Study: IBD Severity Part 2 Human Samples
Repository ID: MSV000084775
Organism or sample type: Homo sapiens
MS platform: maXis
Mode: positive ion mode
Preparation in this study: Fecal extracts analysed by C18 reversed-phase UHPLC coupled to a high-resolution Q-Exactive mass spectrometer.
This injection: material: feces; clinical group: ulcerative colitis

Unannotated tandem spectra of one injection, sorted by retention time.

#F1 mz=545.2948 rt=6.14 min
490.2990(100)
508.3063(76)
492.3150(73)
337.2566(55)
491.3091(46)
543.3384(34)
526.3118(33)
528.1035(32)
509.3078(30)
537.2837(29)
536.2861(28)
451.2729(27)
144.0922(22)

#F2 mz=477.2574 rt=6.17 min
449.2576(100)
431.2459(70)
450.2619(36)
413.2363(34)
432.2469(24)
467.2684(21)
395.2264(18)
414.2415(10)
396.2373(5)
468.2680(4)
451.2534(4)
433.2511(4)
357.2773(3)
453.2534(3)
415.2400(2)
359.2134(2)
95.0490(2)
147.1166(1)
415.2710(1)
439.2557(1)
449.1282(1)

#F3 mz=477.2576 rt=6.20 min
449.2559(100)
431.2467(68)
413.2363(27)
450.2599(25)
432.2492(22)
467.2686(20)
395.2242(18)
414.2389(9)
468.2708(7)
396.2315(6)
433.2542(5)
451.2595(4)
80.9475(3)
453.2501(2)
415.2284(2)
417.2335(2)
475.3089(2)
121.1023(2)
97.0633(2)
147.0840(1)
469.2708(1)
441.2701(1)
449.5181(1)
133.1042(1)
247.1732(1)

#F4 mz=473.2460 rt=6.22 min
449.2580(100)
431.2458(96)
395.2252(26)
467.2625(21)
413.2378(21)
80.9505(9)
237.1267(7)
396.2289(6)
450.2689(6)

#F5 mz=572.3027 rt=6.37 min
572.2968(100)
554.2830(20)
528.3083(17)
339.2657(8)
536.2758(7)
201.1634(5)
175.1483(5)
529.3046(5)
492.3128(4)
555.2964(4)
552.2770(4)
321.2560(4)
404.1394(4)
537.2701(4)
161.1297(4)
109.1003(3)
121.1005(3)
83.0855(3)
149.1305(3)
566.2960(3)
298.0618(3)
566.2532(3)
176.1473(2)
189.1646(2)
440.8265(2)
554.1948(2)
446.1939(2)
163.1472(2)

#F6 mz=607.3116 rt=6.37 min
602.3008(100)
566.2787(88)
584.2865(82)
567.2828(46)
585.2941(32)
603.3040(24)
548.2722(22)
604.3036(9)
568.2947(8)
549.2787(8)
566.7787(8)
522.2889(5)
492.3167(4)
586.2974(4)
570.2827(4)
540.3137(4)
531.2635(3)
201.1626(3)
133.1025(3)
557.2795(3)
588.2476(3)
530.2725(3)
586.7585(3)
571.5131(2)
504.2682(2)
330.1637(2)
424.2596(2)
535.7804(2)

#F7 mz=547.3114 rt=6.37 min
492.3114(100)
493.3138(32)
532.3048(20)
339.2684(12)
520.2884(9)
520.7898(7)
494.3124(7)
510.3224(6)
529.2946(5)
530.2534(5)
201.1620(5)
533.3038(5)
321.2570(4)
529.7953(4)
175.1472(3)
236.0891(3)
316.1542(3)
521.2917(3)
330.1700(3)
511.3178(3)
215.1807(2)
382.2038(2)
340.2739(2)
342.1681(2)
370.1986(2)
163.1481(2)
410.2397(1)
322.2641(1)

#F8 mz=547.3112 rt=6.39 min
492.3107(100)
493.3150(31)
532.3045(25)
339.2696(16)
520.2915(8)
201.1633(8)
510.3199(8)
533.3063(7)
494.3157(7)
236.0913(5)
520.7913(5)
530.2548(5)
321.2572(4)
340.2703(4)
149.1331(4)
316.1528(3)
175.1476(3)
330.1738(3)
177.1277(3)
161.1322(3)
511.3255(3)
511.7966(3)
328.1531(3)
529.7971(3)
342.1700(3)
511.2844(2)
410.2308(2)
163.1098(2)

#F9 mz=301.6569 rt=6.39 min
275.1396(100)
95.0857(69)
81.0694(49)
191.9976(48)
107.0859(41)
135.1164(40)
93.0697(38)
133.1000(28)
266.1456(28)
109.1039(26)
79.0545(26)
105.0720(25)
119.0849(25)
121.1013(25)
190.0187(22)
246.0265(22)
293.1476(21)
161.1327(21)
149.1352(20)
179.9967(20)
266.0676(19)
120.0884(18)
244.0670(18)
208.0304(18)
191.0616(18)
280.0913(18)
175.1478(17)
284.1496(17)

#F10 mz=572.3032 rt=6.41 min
572.2957(100)
554.2828(12)
528.2990(10)
555.2864(7)
215.1790(5)
529.3058(5)
536.2902(4)
147.0802(4)
388.1502(4)
147.1142(3)
404.1747(3)
492.3279(3)
163.1560(3)
398.1217(3)
187.1467(3)
217.1679(3)
472.2321(3)
306.0702(3)
547.9565(3)

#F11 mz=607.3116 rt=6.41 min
602.2995(100)
566.2785(94)
584.2911(89)
603.3019(40)
585.2954(36)
567.2827(36)
548.2653(22)
586.3033(10)
604.2938(8)
522.2834(8)
568.2860(8)
549.2800(6)
569.2767(5)
587.3073(5)
504.2925(4)
154.0193(4)
540.2981(4)

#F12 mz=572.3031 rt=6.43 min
572.2949(100)
528.3030(13)
554.2787(7)
149.1325(5)
473.2299(4)
